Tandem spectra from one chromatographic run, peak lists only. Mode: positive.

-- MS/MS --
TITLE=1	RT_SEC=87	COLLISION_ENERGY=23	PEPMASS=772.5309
[80.9477]=60
[122.9907]=51
[202.0893]=100
[216.9229]=51
[282.2631]=50
[361.3820]=50
[422.6827]=53
[424.6825]=50
[540.6027]=58
[629.9074]=47

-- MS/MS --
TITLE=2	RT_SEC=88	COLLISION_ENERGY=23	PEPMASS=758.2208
[104.9778]=5
[111.0271]=5
[111.8920]=6
[149.0448]=6
[149.8139]=5
[167.0558]=9
[187.1902]=5
[221.0846]=20
[225.0434]=8
[228.9617]=10
[239.0953]=20
[281.0508]=40
[295.1038]=9
[299.0617]=100
[313.1157]=6
[341.0182]=11
[355.0707]=47
[359.0284]=43
[369.1213]=6
[415.0369]=50
[429.0877]=65
[465.5528]=6
[503.1072]=67

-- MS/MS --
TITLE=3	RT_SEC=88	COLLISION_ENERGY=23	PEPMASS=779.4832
[88.0723]=8
[196.8653]=12
[227.1424]=8
[228.9701]=24
[254.8240]=12
[256.8210]=26
[312.7830]=11
[314.7797]=13
[332.3595]=9
[370.7411]=20
[372.7391]=22
[374.7372]=14
[378.7539]=10
[428.6991]=27
[430.6965]=100
[432.6944]=31
[465.1812]=9
[486.6577]=16
[488.6546]=61
[490.6511]=44
[546.6146]=49
[548.6129]=54
[602.4064]=8
[604.5762]=18
[606.5709]=28
[615.3572]=8
[645.2908]=9
[664.5243]=10

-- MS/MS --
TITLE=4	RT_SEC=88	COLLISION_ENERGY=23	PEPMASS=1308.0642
[664.5263]=3
[666.5229]=5
[668.5226]=3
[778.4465]=15
[780.4432]=59
[782.4403]=100
[784.4372]=63
[786.4354]=15
[956.3167]=11
[958.3118]=16
[960.3068]=8

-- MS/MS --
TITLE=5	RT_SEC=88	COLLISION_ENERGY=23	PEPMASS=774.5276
[228.9667]=100
[363.1733]=51
[396.8250]=58
[424.6791]=84
[691.0251]=54
[730.5358]=53

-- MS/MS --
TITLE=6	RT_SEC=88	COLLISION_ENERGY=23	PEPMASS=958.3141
[172.8175]=8
[256.8211]=14
[258.8174]=11
[388.1252]=9
[430.6968]=25
[432.6935]=35
[434.6932]=10
[488.6564]=25
[490.6514]=42
[492.6502]=17
[546.6145]=33
[548.6115]=100
[550.6066]=67
[552.6041]=9
[604.5738]=14
[606.5678]=50
[608.5662]=44
[610.5638]=14
[662.5258]=11
[664.5266]=71
[666.5236]=91
[668.5223]=32
[722.4895]=12
[724.4828]=19
[726.4827]=13
[780.4436]=16
[782.4437]=37
[784.4398]=32

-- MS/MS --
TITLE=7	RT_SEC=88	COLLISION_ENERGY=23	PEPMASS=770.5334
[84.0236]=26
[84.9700]=27
[223.7534]=24
[228.9671]=100
[300.1758]=25
[356.9372]=27
[465.7063]=31
[467.0709]=27
[537.1587]=29
[558.2482]=27
[766.4819]=32

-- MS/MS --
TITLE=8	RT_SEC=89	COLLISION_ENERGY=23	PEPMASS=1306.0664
[228.9663]=3
[662.5312]=4
[664.5306]=3
[666.5233]=4
[722.4894]=3
[776.4545]=4
[778.4465]=34
[780.4435]=100
[782.4403]=86
[784.4378]=31
[786.4369]=5
[954.3166]=11
[956.3172]=16
[958.3124]=10
[1014.2770]=5

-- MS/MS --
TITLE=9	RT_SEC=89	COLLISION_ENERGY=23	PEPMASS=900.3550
[106.1020]=20
[177.1798]=21
[202.0895]=35
[228.9641]=44
[243.1665]=18
[254.8240]=25
[256.8214]=25
[372.7384]=27
[374.7354]=21
[430.6956]=44
[432.6932]=35
[488.6554]=25
[490.6527]=50
[546.6138]=30
[548.6115]=100
[550.6085]=85
[552.6058]=26
[606.5700]=29
[608.5696]=54
[610.5585]=23
[664.5268]=24
[666.5276]=36
[668.5189]=22
[743.8324]=19
[780.4442]=24
[782.4415]=29
[784.4395]=38

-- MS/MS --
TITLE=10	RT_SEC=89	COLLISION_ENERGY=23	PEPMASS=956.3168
[196.8654]=11
[198.8627]=10
[202.0894]=18
[228.9660]=28
[254.8248]=20
[256.8211]=24
[372.7379]=17
[374.7358]=15
[428.7016]=10
[430.6955]=46
[432.6929]=29
[486.6607]=10
[488.6555]=39
[490.6516]=38
[544.6178]=15
[546.6130]=62
[548.6094]=89
[550.6091]=40
[604.5718]=40
[606.5682]=63
[608.5682]=41
[662.5305]=37
[664.5270]=100
[666.5242]=66
[722.4880]=28
[724.4853]=23
[780.4427]=28
[782.4442]=47

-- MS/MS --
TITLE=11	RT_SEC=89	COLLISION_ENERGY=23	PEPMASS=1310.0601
[664.5282]=4
[666.5238]=5
[778.4468]=7
[780.4440]=44
[782.4409]=85
[784.4383]=100
[786.4358]=41
[788.4296]=9
[956.3175]=5
[958.3131]=17
[960.3101]=14
[962.3055]=5
[1016.2744]=5
[1018.2716]=5

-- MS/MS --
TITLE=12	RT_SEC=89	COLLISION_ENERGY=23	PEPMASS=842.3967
[90.8702]=23
[117.9789]=22
[135.9935]=25
[193.8269]=23
[202.0894]=50
[256.8209]=47
[350.9834]=22
[374.7350]=29
[430.6965]=53
[432.6932]=59
[490.6508]=39
[503.0391]=23
[541.9839]=24
[548.6132]=32
[550.6104]=55
[606.5663]=29
[608.5636]=55
[707.3437]=25
[724.4899]=27
[780.4435]=35
[782.4429]=47
[784.4388]=100
[786.4356]=55

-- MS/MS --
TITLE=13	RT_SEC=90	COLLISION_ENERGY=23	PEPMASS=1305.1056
[138.9067]=4
[158.0002]=4
[202.0895]=7
[228.9654]=7
[302.9291]=3
[310.7138]=3
[373.8612]=4
[412.1712]=3
[500.9103]=4
[560.4896]=4
[662.5255]=4
[664.5270]=7
[668.5246]=4
[724.4887]=5
[730.2321]=3
[778.4454]=27
[780.4440]=86
[782.4406]=100
[784.4379]=64
[786.4360]=23
[954.3171]=6
[956.3196]=15
[958.3105]=18
[960.3156]=16
[1101.4879]=4

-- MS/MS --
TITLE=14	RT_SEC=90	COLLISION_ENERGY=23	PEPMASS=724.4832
[80.9478]=16
[90.0813]=9
[202.0894]=20
[254.8086]=14
[254.8234]=66
[256.8208]=100
[258.8022]=9
[258.8176]=50
[271.8422]=10
[294.3007]=10
[312.7819]=11
[314.7795]=17
[370.7409]=11
[372.7380]=63
[374.7361]=59
[376.7322]=20
[428.7006]=14
[430.6967]=29
[432.6927]=63
[434.6917]=19
[488.6542]=21
[490.6504]=49
[506.8053]=9
[548.6132]=10
[550.6088]=12
[633.1476]=10

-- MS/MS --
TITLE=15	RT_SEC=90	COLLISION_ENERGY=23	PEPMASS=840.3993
[219.0350]=25
[219.1859]=23
[228.9605]=65
[256.8215]=27
[273.0360]=22
[372.7375]=31
[374.7354]=38
[392.7517]=25
[393.2713]=23
[430.6969]=46
[432.6931]=53
[488.6551]=38
[490.6515]=38
[500.1128]=27
[548.6121]=96
[550.6093]=56
[590.3486]=22
[604.5782]=23
[750.4765]=23
[778.4489]=36
[780.4427]=61
[782.4364]=100
[784.4406]=51
[786.4396]=24

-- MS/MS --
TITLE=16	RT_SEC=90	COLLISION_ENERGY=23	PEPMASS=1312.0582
[202.0893]=4
[228.9640]=5
[778.4503]=5
[780.4434]=20
[782.4409]=67
[784.4380]=100
[786.4354]=79
[788.4313]=25
[958.3135]=10
[960.3116]=19
[962.3073]=12
[1018.2704]=5
[1020.2722]=4

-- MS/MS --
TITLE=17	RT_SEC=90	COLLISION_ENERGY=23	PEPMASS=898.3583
[111.1010]=22
[196.8657]=27
[228.9679]=34
[254.8231]=30
[365.3798]=23
[372.7378]=24
[419.7207]=26
[430.6976]=100
[432.6936]=74
[490.6516]=65
[516.0747]=22
[546.6131]=77
[548.6114]=88
[550.6085]=57
[552.6583]=26
[606.5688]=81
[608.5671]=44
[618.7274]=26
[664.5261]=71
[666.5294]=43
[706.6422]=22
[724.4839]=26
[780.4444]=50
[782.4444]=40
[784.4451]=27
[851.3854]=24

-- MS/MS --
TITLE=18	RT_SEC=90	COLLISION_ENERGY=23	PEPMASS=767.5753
[88.0722]=82
[119.0313]=100
[158.0535]=95
[339.4146]=85

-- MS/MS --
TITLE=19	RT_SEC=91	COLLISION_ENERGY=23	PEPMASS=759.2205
[119.0655]=13
[149.0457]=20
[167.0555]=28
[221.0844]=21
[228.9696]=15
[239.0956]=20
[281.0515]=46
[282.0519]=25
[299.0612]=100
[300.0611]=64
[341.0171]=18
[355.0693]=31
[356.0694]=24
[359.0287]=43
[360.0298]=44
[415.0367]=58
[416.0384]=47
[424.9387]=13
[429.0886]=44
[430.0876]=79
[503.1080]=28
[504.1089]=61
[546.6865]=14
[586.6127]=13
[677.7932]=13
[726.9374]=15

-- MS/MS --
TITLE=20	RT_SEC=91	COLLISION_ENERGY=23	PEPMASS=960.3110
[118.9775]=11
[141.9282]=11
[218.9360]=13
[228.9635]=33
[256.8213]=15
[307.3709]=11
[430.6972]=36
[432.6949]=43
[434.6923]=24
[439.9468]=12
[488.6557]=18
[490.6524]=40
[548.6120]=72
[550.6062]=95
[552.6056]=43
[559.4710]=12
[606.5713]=37
[608.5681]=68
[610.5643]=37
[664.5283]=24
[666.5255]=100
[668.5209]=94
[670.5193]=23
[726.4792]=29
[782.4406]=31
[784.4384]=41
[786.4357]=34

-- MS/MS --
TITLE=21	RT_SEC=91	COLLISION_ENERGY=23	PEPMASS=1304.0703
[202.0894]=4
[662.5305]=3
[664.5256]=6
[776.4485]=12
[778.4471]=58
[780.4438]=100
[782.4404]=45
[784.4382]=13
[786.4391]=9
[788.4338]=4
[952.3203]=4
[954.3188]=16
[956.3166]=15
[1012.2800]=4
[1014.2778]=4

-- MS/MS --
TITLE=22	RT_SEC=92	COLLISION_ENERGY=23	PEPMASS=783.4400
[82.9450]=23
[202.0894]=50
[228.9667]=45
[258.8185]=36
[258.8862]=24
[265.9835]=26
[372.7386]=31
[374.7357]=47
[430.6978]=43
[432.6952]=100
[434.6910]=46
[439.3938]=26
[488.6555]=36
[490.6516]=54
[492.6512]=65
[498.2244]=22
[532.9540]=23
[548.6091]=33
[550.6079]=38
[598.5106]=24
[608.5683]=34

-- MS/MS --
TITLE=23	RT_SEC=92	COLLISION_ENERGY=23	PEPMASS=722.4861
[80.9478]=20
[172.8549]=12
[196.8661]=16
[198.8621]=13
[217.0266]=12
[228.9695]=14
[254.8237]=79
[256.8206]=100
[312.7817]=13
[314.7806]=15
[325.7522]=11
[370.7411]=34
[372.7380]=84
[374.7352]=51
[428.7008]=20
[430.6963]=76
[432.6930]=50
[460.0860]=11
[486.6583]=21
[488.6552]=43
[490.6514]=29
[548.6103]=20
[575.9057]=11

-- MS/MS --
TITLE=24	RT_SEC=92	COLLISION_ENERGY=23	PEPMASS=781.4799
[82.9448]=16
[131.0151]=10
[135.1155]=9
[196.8656]=10
[198.8621]=21
[204.9323]=9
[223.9379]=9
[254.8246]=31
[256.8207]=29
[258.8197]=11
[282.9726]=12
[314.7792]=19
[316.7767]=10
[372.7374]=48
[374.7344]=24
[430.6957]=90
[432.6928]=100
[434.6904]=34
[488.6536]=45
[490.6518]=79
[546.6124]=29
[548.6107]=72
[550.6077]=42
[606.5714]=24
[608.5649]=27
[666.5255]=11

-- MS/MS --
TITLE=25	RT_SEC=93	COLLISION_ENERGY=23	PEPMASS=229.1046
[157.0836]=1
[229.1047]=100

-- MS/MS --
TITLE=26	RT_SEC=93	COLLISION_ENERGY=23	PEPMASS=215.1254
[215.0709]=2
[215.0892]=3
[215.1254]=100

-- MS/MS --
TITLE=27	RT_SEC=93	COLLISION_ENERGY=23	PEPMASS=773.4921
[90.0695]=56
[201.1801]=64
[228.9714]=100
[239.0941]=68
[341.9420]=75
[518.7332]=64
[572.0709]=63

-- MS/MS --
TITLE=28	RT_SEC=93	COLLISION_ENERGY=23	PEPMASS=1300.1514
[203.0847]=10
[341.1226]=9
[625.5325]=9
[776.4479]=56
[778.4466]=66
[780.4428]=68
[782.4397]=100
[784.4358]=66
[786.4342]=45
[788.4329]=15
[834.3718]=9
[952.3211]=11
[956.3150]=14
[958.3156]=23
[960.3098]=18

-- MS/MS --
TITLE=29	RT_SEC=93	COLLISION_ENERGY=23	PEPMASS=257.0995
[62.9832]=1
[80.9478]=9
[82.9449]=3
[87.8724]=1
[93.9967]=1
[106.0749]=1
[108.0159]=1
[138.9069]=2
[140.9037]=2
[198.8622]=2
[204.2055]=1
[217.8664]=1
[219.0131]=1
[228.9625]=4
[257.0995]=100

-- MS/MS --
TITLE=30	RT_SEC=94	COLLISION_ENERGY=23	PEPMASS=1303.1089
[190.0135]=5
[190.9304]=5
[203.2208]=5
[228.9646]=5
[232.0355]=5
[277.3438]=5
[278.7469]=5
[507.5010]=6
[523.3464]=5
[653.1828]=5
[695.4995]=5
[776.4517]=6
[778.4457]=43
[780.4445]=100
[782.4410]=84
[784.4366]=53
[786.4343]=22
[954.3167]=12
[956.3160]=28
[958.3140]=13
[960.3068]=6

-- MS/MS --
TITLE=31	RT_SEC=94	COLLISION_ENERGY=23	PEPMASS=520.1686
[129.8751]=1
[228.9661]=2
[503.3058]=4
[520.1682]=100

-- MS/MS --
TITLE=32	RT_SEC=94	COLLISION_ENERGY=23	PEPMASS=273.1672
[273.1304]=4
[273.1671]=100

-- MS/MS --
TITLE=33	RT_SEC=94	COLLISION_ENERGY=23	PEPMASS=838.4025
[125.0666]=44
[143.0885]=47
[159.8341]=44
[181.8907]=50
[228.9673]=54
[254.8253]=56
[430.6978]=100
[432.6925]=65
[546.6128]=42
[548.6107]=71
[778.4488]=55
[780.4431]=71
[782.4450]=59
[784.4393]=98
[784.7062]=50

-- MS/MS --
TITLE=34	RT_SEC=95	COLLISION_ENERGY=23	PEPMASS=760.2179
[82.9444]=21
[82.9999]=22
[105.8523]=22
[194.1681]=26
[221.0841]=31
[228.9615]=41
[281.0505]=42
[283.0480]=26
[283.8151]=27
[290.8748]=23
[299.0621]=100
[300.0617]=30
[301.0606]=49
[355.0709]=78
[356.0678]=23
[357.0677]=63
[359.0283]=31
[429.0902]=32
[430.0880]=36
[431.0840]=52
[503.1057]=26
[505.1071]=82
[552.4744]=24

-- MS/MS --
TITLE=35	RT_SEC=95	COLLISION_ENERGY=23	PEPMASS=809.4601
[118.0607]=15
[220.7596]=16
[254.8262]=20
[256.8219]=33
[314.7806]=14
[372.7380]=28
[374.7345]=31
[399.7566]=18
[430.6973]=32
[432.6927]=71
[434.6915]=25
[457.7161]=39
[459.7146]=35
[488.6571]=27
[490.6518]=100
[515.6766]=19
[517.6730]=38
[548.6112]=62
[550.6108]=41
[575.6311]=25
[606.5696]=34
[608.5690]=32
[616.9010]=18
[772.8215]=16
[778.4489]=21
[782.4460]=19

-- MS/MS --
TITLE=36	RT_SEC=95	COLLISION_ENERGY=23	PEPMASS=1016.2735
[158.8543]=11
[198.8629]=15
[202.0895]=21
[228.9656]=40
[430.6980]=25
[432.6946]=29
[458.0816]=12
[490.6531]=19
[546.6140]=41
[548.6118]=58
[550.6094]=38
[595.5177]=11
[604.5726]=15
[606.5672]=32
[608.5659]=24
[662.5339]=22
[664.5290]=62
[666.5236]=100
[668.5178]=24
[722.4915]=14
[724.4846]=13
[780.4435]=35
[782.4413]=47
[784.4392]=31

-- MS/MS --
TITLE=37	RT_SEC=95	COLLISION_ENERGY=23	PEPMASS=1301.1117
[235.7287]=8
[267.9378]=8
[519.7491]=9
[528.7932]=8
[776.4454]=18
[778.4463]=77
[780.4433]=100
[782.4389]=75
[784.4391]=31
[788.4323]=12
[805.8591]=8
[814.3154]=8
[954.3235]=17
[956.3179]=18

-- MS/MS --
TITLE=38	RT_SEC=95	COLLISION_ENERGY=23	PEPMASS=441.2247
[119.9243]=2
[121.8556]=1
[184.8928]=1
[215.1144]=2
[400.8004]=2
[441.2244]=100

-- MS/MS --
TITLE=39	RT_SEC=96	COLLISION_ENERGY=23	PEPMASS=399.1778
[59.9977]=2
[81.8951]=2
[103.8723]=2
[399.1770]=100

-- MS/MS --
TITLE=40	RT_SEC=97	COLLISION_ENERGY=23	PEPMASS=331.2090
[331.1531]=3
[331.2090]=100

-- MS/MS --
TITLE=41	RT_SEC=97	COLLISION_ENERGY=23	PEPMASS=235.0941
[217.1223]=1
[235.0941]=100

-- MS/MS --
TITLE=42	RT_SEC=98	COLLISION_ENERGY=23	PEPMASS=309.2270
[71.0054]=16
[174.0582]=100
[202.0895]=32
[228.9639]=32
[263.1216]=19

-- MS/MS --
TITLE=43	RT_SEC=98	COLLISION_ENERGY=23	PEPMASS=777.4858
[104.0225]=33
[121.1242]=30
[132.8829]=27
[202.0895]=47
[228.9653]=55
[419.6816]=29
[428.6997]=84
[430.6941]=58
[486.6584]=33
[488.6556]=100
[530.3931]=27
[546.6132]=85
[558.9233]=24
[602.5826]=28
[604.5751]=32

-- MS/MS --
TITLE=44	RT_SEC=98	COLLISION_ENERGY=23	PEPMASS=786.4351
[202.0894]=13
[228.9565]=8
[228.9701]=15
[254.8242]=9
[256.8216]=28
[258.8167]=31
[314.7793]=13
[316.7780]=13
[318.7747]=15
[372.7385]=8
[374.7349]=35
[376.7309]=36
[378.7286]=14
[430.6968]=19
[432.6939]=77
[434.6905]=100
[436.6866]=43
[486.6615]=8
[488.6562]=10
[490.6545]=41
[548.6127]=19
[550.6058]=60
[552.6058]=74
[554.6022]=18
[608.5655]=23
[610.5635]=31
[612.5597]=18
[670.5151]=8

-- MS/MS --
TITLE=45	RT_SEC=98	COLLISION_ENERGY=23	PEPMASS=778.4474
[158.8541]=5
[196.8660]=10
[202.0892]=9
[228.9686]=8
[254.8237]=30
[256.8211]=18
[312.7826]=19
[314.7798]=18
[370.7402]=35
[372.7388]=29
[428.6997]=100
[430.6966]=96
[430.7300]=9
[486.6573]=51
[488.6551]=80
[544.6160]=41
[546.6137]=94
[602.5738]=13
[604.5734]=51
[662.5301]=11

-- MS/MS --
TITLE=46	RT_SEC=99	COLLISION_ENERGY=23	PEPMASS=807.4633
[184.0814]=25
[228.9670]=47
[254.8241]=77
[256.8189]=22
[345.9180]=22
[372.7387]=65
[397.7623]=22
[428.6984]=26
[430.6974]=71
[432.6943]=38
[457.7153]=80
[459.7135]=46
[488.6550]=100
[490.6533]=94
[515.6738]=42
[546.6113]=52
[548.6110]=51
[573.6343]=31
[575.6309]=49
[606.5690]=44

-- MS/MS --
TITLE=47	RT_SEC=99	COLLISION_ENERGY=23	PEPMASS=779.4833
[126.0738]=14
[202.0894]=22
[256.8204]=30
[314.7795]=28
[370.7401]=16
[372.7383]=19
[430.6965]=100
[432.6944]=38
[488.6545]=74
[490.6522]=46
[546.6129]=48
[548.6098]=62
[606.5681]=31

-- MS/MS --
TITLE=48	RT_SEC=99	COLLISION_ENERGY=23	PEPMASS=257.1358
[50.9419]=1
[53.9528]=1
[80.9478]=4
[82.9449]=2
[107.8717]=1
[138.9064]=1
[140.9035]=1
[198.8622]=1
[213.0859]=1
[239.1424]=1
[257.1357]=100

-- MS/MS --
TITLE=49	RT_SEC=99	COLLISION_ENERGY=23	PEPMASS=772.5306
[202.0893]=100
[224.1970]=63
[665.7953]=60
[666.1574]=60
[686.7274]=63
[744.6252]=68

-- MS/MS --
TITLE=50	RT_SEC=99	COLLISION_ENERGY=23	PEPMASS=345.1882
[64.9912]=1
[167.1907]=1
[228.9649]=3
[260.2181]=1
[278.7501]=1
[345.1872]=100

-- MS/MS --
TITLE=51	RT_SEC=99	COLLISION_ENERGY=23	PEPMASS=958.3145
[202.0894]=19
[256.8223]=18
[291.7427]=12
[374.7373]=13
[430.6966]=23
[432.6944]=49
[434.6914]=17
[446.9087]=12
[488.6551]=14
[490.6526]=43
[546.6140]=23
[548.6099]=70
[550.6078]=53
[552.6027]=17
[604.5730]=16
[606.5701]=48
[608.5667]=53
[636.6495]=13
[654.9326]=15
[662.5294]=15
[664.5277]=49
[666.5237]=100
[668.5234]=30
[724.4791]=16
[726.4818]=24
[782.4416]=32
[784.4365]=34

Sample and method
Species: Homo sapiens
MS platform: Thermo Orbitrap Exploris 240
Material: cultured fibroblast cells
Time: 48 hours post infection
Strain: HFF-hTERT fibroblasts
Treatment: HCMV infection (TB40/E-GFP)
Sample: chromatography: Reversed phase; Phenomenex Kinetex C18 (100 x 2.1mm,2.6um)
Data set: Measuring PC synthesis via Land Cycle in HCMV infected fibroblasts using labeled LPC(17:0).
